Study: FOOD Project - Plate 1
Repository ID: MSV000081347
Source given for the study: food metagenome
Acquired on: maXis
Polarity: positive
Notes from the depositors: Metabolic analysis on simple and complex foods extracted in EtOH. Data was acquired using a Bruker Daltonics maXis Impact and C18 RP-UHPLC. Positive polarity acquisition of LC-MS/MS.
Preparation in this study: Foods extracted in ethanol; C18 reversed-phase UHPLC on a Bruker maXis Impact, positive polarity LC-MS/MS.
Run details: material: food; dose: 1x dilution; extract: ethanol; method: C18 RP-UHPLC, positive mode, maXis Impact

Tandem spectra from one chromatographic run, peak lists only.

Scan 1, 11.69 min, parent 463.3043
463.3014:100 242.2823:15 214.2535:7

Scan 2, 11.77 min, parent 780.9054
737.5053:56 680.4673:28 679.4620:55 621.4184:44 612.9169:30 612.4118:32 583.3940:73 563.3768:33 555.3807:29 554.8726:42 554.3752:66 525.8542:51 525.3519:73 505.3350:50 496.8322:54 496.3332:83 467.8130:63 467.3093:86 447.2951:60 438.7905:55 438.2909:100 409.7669:38 409.2696:80 389.2528:39 380.7489:34 380.2479:77 351.2287:35 342.2234:29 313.1976:30 233.1756:31 186.1254:45 175.1321:39 157.1235:35 157.1043:30 146.9834:30 117.0911:54

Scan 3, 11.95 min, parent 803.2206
803.2237:100 795.5446:6 784.5490:5 784.2042:14 783.8802:18 783.5419:17 783.4352:4 679.4592:4 583.3898:6 554.3705:7 525.8536:6 525.3546:10 505.3376:5 496.3267:10 467.3085:7 447.2955:4 438.7898:5 438.2889:11 409.2705:9 389.2565:6 380.7485:4 380.2470:3 175.1337:6 157.1201:4 117.0898:5

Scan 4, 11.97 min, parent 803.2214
803.2216:100 795.5642:5 784.5515:4 784.2167:12 783.8793:11 783.5457:11 749.5084:4 737.5021:5 679.4420:3 612.4006:4 583.8927:4 583.3926:4 554.3704:8 525.8540:3 525.3541:7 505.3280:3 496.8358:5 496.3265:8 487.3256:4 467.3046:10 447.2902:6 438.7863:6 438.2887:6 409.7717:4 409.2653:8 389.2502:4 380.2485:3 371.2438:3 342.2202:4 329.2019:3 233.1755:3 186.1218:3 175.1312:5 157.1238:3 117.0910:6 99.0806:3

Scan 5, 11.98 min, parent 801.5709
795.5388:22 784.2067:74 783.8728:100 783.5514:30 738.4999:24 737.5094:38 679.4472:25 670.4580:24 621.4293:23 612.9186:29 612.4288:40 583.9111:22 583.3931:30 554.3737:48 525.8582:45 525.3519:58 524.3437:24 505.3358:46 496.3258:51 467.8137:57 467.3119:75 466.3113:24 447.2993:33 438.7886:36 438.2866:72 409.7682:26 409.2691:67 389.2531:22 380.7542:42 380.2403:41 351.2277:31 215.1429:25 186.1236:25 117.0922:40 115.0759:35 108.0861:24

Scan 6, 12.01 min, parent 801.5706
796.5422:25 795.5435:59 784.2162:48 783.8798:79 783.5458:62 757.5139:30 738.5049:31 737.5099:35 679.4597:43 621.4081:36 612.9246:33 612.4241:55 583.3956:53 563.3759:32 554.8693:48 554.3701:100 525.3724:36 525.3480:33 505.3420:39 496.3269:85 467.3058:100 447.2926:67 438.7958:42 438.2896:70 409.7740:36 409.2629:77 390.2506:24 389.2495:34 380.7462:38 380.2428:30 351.2274:32 215.1442:38 186.1242:25 184.0714:25 175.1340:34 117.0890:73

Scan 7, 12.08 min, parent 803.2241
803.2241:100 796.5494:3 795.5408:6 749.5126:7 737.5082:5 679.4580:5 625.5186:5 621.4258:4 583.3964:7 563.3796:5 554.8711:4 554.3765:8 525.8589:4 525.3537:7 505.3383:5 496.8336:6 496.3291:11 467.8135:5 467.3100:11 447.2918:6 438.7900:3 438.2878:11 409.7651:5 409.2645:8 389.2516:6 380.2452:3 371.2404:4 351.2246:4 233.1747:3 215.1448:3 186.1260:6 175.1348:4 146.9819:7 117.0918:6 115.0758:4 99.0819:4

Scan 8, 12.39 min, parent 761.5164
578.5209:10 578.4600:2 577.5171:30 576.5062:36 575.5042:89 575.4393:5 353.2873:2 352.2848:8 339.2881:5 311.2612:8 265.2541:8 237.2202:7 185.0767:4 184.0737:100 149.1336:3 135.1178:5 121.1006:3 109.1020:3 97.1015:3 83.0858:2
